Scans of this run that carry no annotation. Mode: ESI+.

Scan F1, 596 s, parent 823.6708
362.9906	6
366.9592	8
423.0805	7
469.8035	5
470.4909	7
544.0811	10
549.1154	6
551.0498	10
569.0791	8
574.2457	6
608.0842	8
623.2385	6
624.9904	6
629.2141	100
630.2353	35
652.2404	6
677.3149	7
680.3957	7
703.7095	5
707.7409	7
723.5577	12
724.2944	16
734.2405	5
741.0449	8
741.3599	8
749.4772	5
751.2719	13
752.3357	8
770.0518	9
770.4620	13
776.1788	14
788.5842	7
804.5273	5
805.4373	5
806.4537	12
807.4619	5

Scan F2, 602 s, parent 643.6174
260.8835	2
269.8103	3
287.8690	9
288.0169	3
291.7718	3
305.9201	14
338.0408	10
408.8509	4
425.8719	3
436.1477	3
459.0826	4
464.9908	2
494.0412	7
495.0540	4
497.8658	3
554.2600	3
582.2093	2
598.1099	2
599.2495	42
600.2545	13
615.0923	3
615.2322	2
624.2814	4
625.2048	100
626.2160	47
627.2250	12

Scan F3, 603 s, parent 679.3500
512.9498	2
530.9603	75
531.9553	24
548.9650	73
550.0230	37
567.0234	100
568.0435	26
587.0261	5
588.1216	3
605.0464	3
625.1527	3
643.1223	4
644.0804	3
661.1211	21
662.2396	4

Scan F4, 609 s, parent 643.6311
210.0846	7
227.2298	5
239.9903	4
265.2090	4
268.0208	5
286.8356	7
287.7850	16
287.9301	4
294.7722	5
305.8481	8
306.1195	10
307.9594	6
310.9905	15
338.1157	5
406.9281	15
444.0531	7
460.0842	6
482.0932	6
511.0218	5
519.1475	7
521.2092	4
526.1165	21
535.1785	6
538.2737	4
539.1818	4
598.0854	12
599.1991	41
600.0845	5
609.3918	4
624.2089	4
624.5870	8
625.2162	100
626.2303	58
626.4314	7
627.2688	11
627.6273	3

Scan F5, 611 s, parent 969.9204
510.0652	2
543.0923	2
561.1293	39
562.1290	13
579.1205	100
580.1160	28
951.5119	13
952.5338	9
953.5589	2

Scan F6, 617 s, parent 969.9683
497.1416	6
498.0085	2
543.1462	3
561.1096	48
562.0865	12
579.1019	100
580.0990	19
951.4789	12
952.5055	9

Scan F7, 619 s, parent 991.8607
322.0106	10
454.0196	27
532.0446	26
533.0779	9
548.2406	10
601.1348	55
602.0101	14
645.2752	11
663.2620	10
665.3510	11
711.1778	12
712.1967	14
740.3640	13
769.3671	17
798.4316	32
827.3420	26
833.5983	12
844.4332	100
844.6210	13
845.3701	100
846.4225	9
847.4523	17
851.2093	15
860.5845	12
905.4772	14
943.4295	12
955.3673	10
961.3704	25
962.6312	15
964.6481	9
972.1359	10
973.0500	15
973.5323	46
974.4941	71
975.5432	36
976.3167	11

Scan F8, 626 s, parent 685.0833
263.9907	2
282.0669	2
648.5468	7
666.5905	100
667.0922	2
667.6655	37
668.7120	14

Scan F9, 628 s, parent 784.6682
248.8659	18
336.0219	17
405.2404	17
453.1631	27
474.9599	15
483.9296	22
501.1159	21
506.0983	21
520.1157	20
529.1466	13
562.7422	34
604.1472	14
643.0699	100
648.1791	56
654.4594	22
699.3991	13
701.5542	43
701.8263	16
719.1471	23
720.1047	46
722.8353	22
725.4615	31
737.2720	44
738.5526	17
739.5533	18
744.2095	18
750.9293	46
765.1766	98
765.5605	17
766.2928	17
766.5649	19
767.2715	22
768.4282	23
769.2096	41
779.2581	21
782.5845	27

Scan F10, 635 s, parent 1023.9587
422.9775	22
440.9232	10
477.0043	9
478.1138	11
569.1879	32
570.1311	22
571.1793	12
572.2139	7
623.2050	68
624.2137	22
641.1645	18
677.2782	45
677.5206	8
678.3000	18
679.3450	11
751.2825	14
752.2822	9
769.2953	48
770.3060	19
771.2251	14
823.3516	100
824.2921	64
824.4454	14
825.4344	27
877.4547	38
878.4965	22
879.3879	11
896.5294	9
945.5355	13
951.4639	49
952.4097	35
953.4116	17
969.4509	43
970.4089	29
971.4801	11
1007.1825	9

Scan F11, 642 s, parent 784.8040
323.9905	61
346.8652	36
350.8030	55
366.8692	65
400.1159	53
401.7409	94
402.9593	100
404.8660	24
409.1472	34
431.2438	56
467.1788	29
486.9907	66
497.1469	55
501.3665	32
511.2027	68
515.0220	49
537.1780	25
550.2413	30
574.9282	29
603.1802	64
604.3970	33
619.0823	78
623.3961	42
643.1553	31
643.3066	30
663.5217	91
667.9288	68
669.9600	82
671.0527	30
701.0837	32
703.3619	27
722.4280	39
724.5848	71
754.4286	26
766.2735	23
767.0542	82

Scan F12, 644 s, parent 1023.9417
465.8658	57
563.8687	46
566.1514	62
579.1415	55
600.0862	45
621.9014	55
677.2471	70
691.6795	40
758.8655	35
768.3032	35
769.3030	33
770.2404	36
782.0121	53
787.0844	35
832.3976	61
862.6520	39
877.4461	56
890.8140	45
896.5277	55
905.4279	34
916.3030	36
923.4594	39
936.3191	55
937.7675	52
942.2939	66
945.3264	81
945.6176	59
957.5242	54
969.4258	59
977.1478	43
1004.3990	100
1005.5088	36
1005.6781	42
1005.8954	38
1006.8351	55
1007.2740	69

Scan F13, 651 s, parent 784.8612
379.9916	24
399.0530	33
419.0215	25
429.9147	34
432.7716	23
511.0841	37
527.2592	79
543.3346	39
559.2092	40
566.9281	40
601.1157	28
614.0219	52
619.1779	37
620.0563	39
621.1722	54
629.1354	56
643.1781	53
643.9730	30
662.4795	26
666.1467	31
669.2719	36
671.1158	43
682.3339	26
688.3344	45
710.2607	31
721.0839	35
730.1980	41
740.7722	34
742.1803	48
744.4279	53
764.2200	64
765.3655	100
766.0537	24
766.4749	89
768.2720	33
769.4285	33

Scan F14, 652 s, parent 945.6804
365.9593	7
467.8343	9
475.9602	10
487.1628	15
531.1924	8
533.0530	9
560.9932	31
562.1029	17
575.1229	7
579.1091	100
580.1132	41
581.2095	10
597.5572	9
600.9825	8
629.9597	10
633.1223	8
691.3973	8
693.6472	17
719.3599	10
773.4918	7
783.5840	10
815.8337	7
827.1155	9
836.1469	10
843.9132	11
847.3344	15
859.5760	9
871.3658	10
900.6792	16
903.6168	8
909.5577	10
926.2776	12
927.4849	26
927.7737	13
928.4000	8
935.4361	12

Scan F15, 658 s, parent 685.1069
282.1293	4
331.9649	3
333.9996	8
334.9712	5
377.9871	6
407.9390	12
630.5001	4
648.5931	7
649.3274	2
649.6373	3
666.6440	100
667.6021	41
668.6047	12

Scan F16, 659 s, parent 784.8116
294.8129	67
309.8679	33
323.8981	29
325.8970	38
326.9592	50
368.7732	33
371.9990	82
375.0126	47
405.3344	51
463.0544	56
467.1059	53
486.1165	33
501.1963	100
517.0220	38
522.9742	50
527.2479	94
528.2247	83
599.4595	55
638.2507	42
654.1186	30
660.9920	28
673.2723	50
681.4592	40
681.8990	32
700.3326	47
701.0192	30
710.4257	41
715.1620	39
740.5408	69
765.1703	39
765.3279	29
765.6366	42
766.3287	34
767.3414	39
769.1687	59
782.9937	38

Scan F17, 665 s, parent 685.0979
282.1470	5
648.5865	7
649.4339	2
649.6063	4
666.6116	100
667.1198	3
667.6352	36
668.5563	13

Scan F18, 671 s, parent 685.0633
282.1329	6
384.2360	2
630.5875	3
648.5421	8
648.7434	2
649.4348	3
666.6223	100
667.5895	55
668.6026	13

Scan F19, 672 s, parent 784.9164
254.9279	29
341.0841	40
375.0217	61
447.9591	44
451.0331	50
467.0533	79
480.0844	48
480.3430	31
483.1152	27
495.1835	65
498.3341	30
504.2717	47
543.4917	49
567.5128	34
595.6453	29
599.3673	66
599.5591	28
613.5220	42
646.3357	35
649.8600	50
656.2721	49
701.1468	38
705.9282	26
714.2404	31
720.0220	38
722.4346	55
725.5234	29
726.5564	61
727.2986	32
736.8026	31
738.0543	56
738.9994	27
740.3702	100
754.8359	61
766.2095	49
767.3134	43

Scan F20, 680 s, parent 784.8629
246.9596	41
283.0848	35
285.0219	54
445.3393	33
448.8506	48
476.2306	38
478.8657	43
482.9796	43
501.1160	49
502.2710	44
503.2231	47
505.1155	54
519.0531	32
528.3342	46
530.0679	32
530.4618	47
530.8387	61
564.0893	49
580.2722	40
599.5217	80
608.9595	42
625.2723	44
643.3674	36
645.3030	39
670.3968	48
685.1158	34
687.2399	45
722.5524	100
736.2090	34
739.4559	39
739.6508	36
748.0984	42
751.1784	38
765.3381	94
768.3956	56
769.5840	44

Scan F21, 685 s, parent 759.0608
352.9592	33
363.9590	15
373.9284	12
399.1775	12
407.1155	17
446.9621	23
497.1786	13
502.1467	11
535.9866	36
546.9946	18
549.2721	27
580.4589	15
593.0854	18
597.3031	36
601.2723	12
619.3351	16
629.1159	17
634.3035	28
646.4775	26
647.2211	13
659.0220	32
663.3031	11
676.3032	24
676.8655	38
677.1282	14
710.4598	24
716.0722	33
722.3662	21
723.3031	19
724.5262	100
739.4932	54
740.5090	80
741.4861	34
742.4346	24
743.4872	58
757.4506	31

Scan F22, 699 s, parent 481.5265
213.0533	4
326.1152	5
355.0189	100
355.2124	11
356.0511	11
437.0838	4
455.1700	11
464.0839	3

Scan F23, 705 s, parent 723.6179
309.1154	42
311.1779	22
313.1112	100
325.1185	23
346.0529	41
362.0358	29
393.0220	29
405.1781	25
406.0222	20
409.0860	22
418.9906	22
438.0406	38
467.1405	25
468.0757	36
483.0534	36
487.3376	23
518.1158	23
548.2095	22
557.2092	25
577.3761	40
579.0216	29
598.5841	22
627.3970	24
634.2114	29
640.3334	21
654.1140	25
676.3642	33
677.4922	22
703.4964	27
704.3881	60
704.6436	48
705.0577	36
705.1664	22
705.4242	55
706.4364	40
707.4274	20

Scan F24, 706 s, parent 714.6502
301.9686	14
311.0319	15
322.9281	9
330.0009	11
405.0467	14
426.0529	8
433.0880	24
438.1008	14
439.0127	100
439.9770	26
447.0661	11
481.0264	11
482.1343	28
483.0675	29
503.2729	8
541.2335	12
551.3220	29
552.2169	13
567.1981	15
569.1049	9
582.1937	8
589.0530	12
592.2094	9
595.2701	14
598.2725	10
639.6892	13
640.3031	38
641.2608	21
670.3656	8
678.6345	14
688.3570	17
695.7440	10
696.4252	97
697.3054	18
698.3928	9
698.5664	19

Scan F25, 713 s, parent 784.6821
226.9022	18
317.7185	17
324.9335	17
342.0046	21
343.0282	19
354.8486	22
429.4101	20
463.1786	26
485.1345	42
497.0674	22
499.0845	19
501.1541	45
518.1786	25
527.2738	76
528.2186	22
530.2393	38
584.7404	22
603.3688	22
604.3582	100
611.5687	21
641.5218	27
672.9910	30
693.2420	21
701.9090	25
702.2206	40
720.5861	19
721.0866	18
722.6186	38
723.1789	21
737.1509	22
747.4964	21
765.3923	45
766.3383	57
766.5566	64
767.3759	67
782.6619	22

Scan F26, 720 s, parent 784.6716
359.2741	50
394.8656	24
445.0376	26
455.9592	53
466.0530	46
471.5379	37
483.1468	31
484.3385	25
503.2160	69
504.2407	32
520.1208	25
527.2094	65
528.2474	28
529.3029	52
530.1467	66
599.5331	26
603.0533	24
642.0845	34
671.4848	55
682.6826	27
697.3043	71
700.5532	56
721.6896	38
722.2719	32
722.5805	100
722.8795	28
726.6155	27
739.6444	37
749.4907	31
765.2498	51
765.6760	30
766.1882	24
766.4360	33
767.3290	68
768.2701	25
782.6079	25

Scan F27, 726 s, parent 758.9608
234.9591	23
282.9825	100
283.1621	40
283.9280	34
284.1445	20
328.6783	19
336.0843	34
400.8998	27
420.9908	35
424.8689	38
476.1780	30
481.0852	25
482.1478	29
496.1158	25
503.9684	45
524.0534	21
530.1783	54
543.0098	35
573.3906	33
575.4286	35
600.6462	20
626.3341	37
630.0532	26
631.4594	21
676.8968	29
707.5847	22
712.0842	29
721.1577	37
726.6471	25
730.4005	66
739.5289	20
740.4507	23
740.6324	23
741.2383	72
741.6584	26
743.4040	30

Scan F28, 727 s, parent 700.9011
264.1217	4
282.1902	7
300.0383	3
391.0146	2
400.2093	3
406.0223	2
436.1155	5
442.2047	3
472.1962	4
546.3510	3
645.9026	2
664.5338	13
665.5526	4
666.5845	2
681.7739	13
682.6037	100
683.5660	32
683.8362	3
684.1567	4
684.5893	11
699.3992	3

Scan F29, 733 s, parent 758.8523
295.0463	21
300.1778	8
319.0843	12
334.9281	7
346.0218	11
348.0253	14
363.8349	10
401.0256	51
401.9699	13
402.1785	8
463.0713	100
464.0933	41
464.9903	12
502.1789	6
503.7718	10
524.0222	12
630.5129	8
632.3652	7
658.5092	16
677.0239	6
678.5646	13
686.3680	10
703.5222	13
705.4592	9
710.2097	17
714.0850	7
715.2714	7
723.3405	8
724.4905	7
739.0895	12
739.4474	24
740.4974	38
741.3840	25
742.3108	13
742.5484	11
757.3353	15

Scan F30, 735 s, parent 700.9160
207.9907	2
211.9082	2
254.0866	2
264.1166	6
265.0106	7
266.1186	2
374.9279	4
377.0841	2
390.0577	3
394.1179	3
396.0552	4
400.2141	3
401.1983	4
432.1316	4
445.0843	6
449.1475	5
519.3982	3
529.1655	3
531.3971	3
547.3037	3
606.3972	4
619.0434	5
627.3349	3
631.1602	4
635.5521	6
646.4503	3
654.5143	6
664.5757	9
665.4916	14
681.1592	5
681.6322	34
682.5427	100
682.9279	4
683.6416	67
684.6415	18
685.2415	3

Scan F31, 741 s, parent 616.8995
282.1274	3
300.1984	5
301.0966	100
302.0831	19
360.0866	35
361.1293	3
553.1468	3
580.3298	4
598.4583	51
599.4596	19
599.8654	2
600.4001	4

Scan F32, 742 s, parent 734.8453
244.0220	33
245.9463	25
322.0844	18
339.9536	54
340.8946	38
375.1139	40
376.0848	18
377.0758	18
423.0934	20
466.9904	27
522.2449	63
523.2333	75
524.3385	52
538.3918	18
547.2407	19
556.3113	23
590.1973	21
634.1887	100
636.1970	42
646.4963	36
648.3935	18
654.2669	17
658.4316	18
662.3804	22
687.3227	21
688.5736	22
689.2420	30
689.4532	23
698.5379	33
701.5068	78
702.4300	39
703.5610	26
715.2097	19
715.5106	44
717.2136	32
718.5361	66

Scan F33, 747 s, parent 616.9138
209.9906	9
222.9904	5
225.9278	8
265.0847	4
301.1495	100
302.0836	5
303.0485	11
303.2695	18
310.0223	10
318.0954	6
319.1230	4
330.8361	7
331.9594	4
341.2092	13
355.4280	10
359.0218	8
360.0844	22
360.9303	5
361.1136	15
362.2093	6
442.1155	13
457.2406	9
504.3652	7
529.2123	5
542.3031	16
569.2721	7
579.3973	7
580.5551	9
581.3345	5
590.4283	7
597.3661	23
598.4304	47
599.3315	13
599.5065	16
600.3483	7
600.5980	7

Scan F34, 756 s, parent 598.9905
215.0530	12
216.0207	9
279.0217	12
298.0217	24
311.1270	31
326.0486	18
334.0219	10
342.1705	16
361.9595	30
369.0842	14
376.0537	19
394.1468	23
438.9594	24
447.0235	17
458.2251	100
458.4115	19
459.2034	35
461.2089	22
469.1009	36
472.0530	13
472.4011	12
476.2407	9
485.2089	12
498.1794	15
514.4907	19
515.3654	20
516.0829	7
532.3028	21
539.3033	23
554.3342	18
565.1471	13
567.3652	14
568.3964	8
580.3967	10
581.4745	46
584.3785	33

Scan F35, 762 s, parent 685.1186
282.1696	7
384.1445	3
648.6096	8
649.6843	4
666.6367	100
667.5991	48
668.5939	14

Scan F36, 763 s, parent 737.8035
252.9484	3
256.8084	3
256.9934	2
269.0684	2
283.8506	2
307.0513	2
311.0704	2
312.9563	12
313.9396	3
325.8794	20
340.8834	100
341.8611	27
342.9252	14
343.9612	3
377.0874	42
378.0800	14
379.1099	9
380.0461	3

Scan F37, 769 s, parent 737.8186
251.0381	3
253.0483	5
256.8883	4
270.8362	2
274.0841	2
286.8479	2
310.9860	2
312.9814	16
313.8872	3
322.8341	2
325.8651	25
326.8496	6
340.8997	100
341.8712	23
342.9205	14
344.0074	4
345.0604	3
359.8343	3
377.1504	55
378.1997	11
379.0967	12
395.0494	2
404.9530	2
482.1788	2
531.2025	2
549.0263	3
561.1155	2
563.1408	2
597.2157	3
650.4001	2
675.1484	2
683.4301	2
694.5013	2
715.9367	3
720.4597	2
721.3466	5

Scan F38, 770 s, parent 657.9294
222.9447	4
264.9363	3
300.0674	5
311.0320	3
312.0273	5
312.7095	2
313.1333	3
319.0937	11
320.0888	3
327.3969	3
337.0859	3
357.0626	7
371.0531	3
375.1207	5
376.1778	6
381.0932	12
398.9281	3
399.9748	8
415.0179	17
444.4330	4
453.2717	3
507.2248	4
551.2736	7
570.9282	3
603.4598	4
615.0846	2
620.5192	3
621.5807	4
623.4333	4
638.3082	12
638.6141	6
638.8393	7
639.3644	100
639.9005	13
640.4244	41
641.2516	53

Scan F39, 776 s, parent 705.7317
229.9901	38
237.8965	36
294.0530	34
315.0841	25
334.9905	42
393.0216	27
394.1466	38
404.8053	46
406.0528	38
425.0535	77
451.3027	27
460.0255	37
464.0223	26
483.0839	26
491.0997	48
503.8663	52
505.1468	23
530.3029	30
554.3971	45
561.1187	31
565.2720	100
578.1235	28
579.3025	24
579.4939	30
605.3971	63
624.0846	35
624.4441	78
627.3342	28
630.5842	45
657.6788	96
658.4277	28
668.5217	59
672.2407	24
686.3651	32
687.5425	54
688.3828	36

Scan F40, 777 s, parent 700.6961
216.9594	4
230.8029	5
300.1348	7
327.0540	4
348.8654	4
357.0756	7
375.2093	7
390.4084	6
418.9911	3
440.1155	4
445.1589	5
450.2094	4
499.1779	5
515.4148	4
528.1471	5
534.3347	4
559.2204	4
560.5533	9
572.3029	3
618.8627	6
638.8036	4
646.4307	8
646.6022	3
647.6498	4
663.3802	7
664.3657	11
664.7299	17
665.2574	3
665.4529	4
665.7112	4
666.8655	4
681.6106	13
682.2480	6
682.5918	100
683.6113	46
684.6152	4

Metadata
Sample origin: Fungi
Acquired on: amaZon X
Study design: Crude extracts of many fungal strains isolated from plant root endosphere were profiled by UPLC-ESI-MS/MS for chemotaxonomy. Each run is a different strain in pure culture.
Preparation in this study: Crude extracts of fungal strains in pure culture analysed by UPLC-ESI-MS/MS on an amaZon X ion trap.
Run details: setting: root endosphere isolate; method: UPLC-ESI-MS/MS, amaZon X; material: crude extract of pure fungal culture
Project: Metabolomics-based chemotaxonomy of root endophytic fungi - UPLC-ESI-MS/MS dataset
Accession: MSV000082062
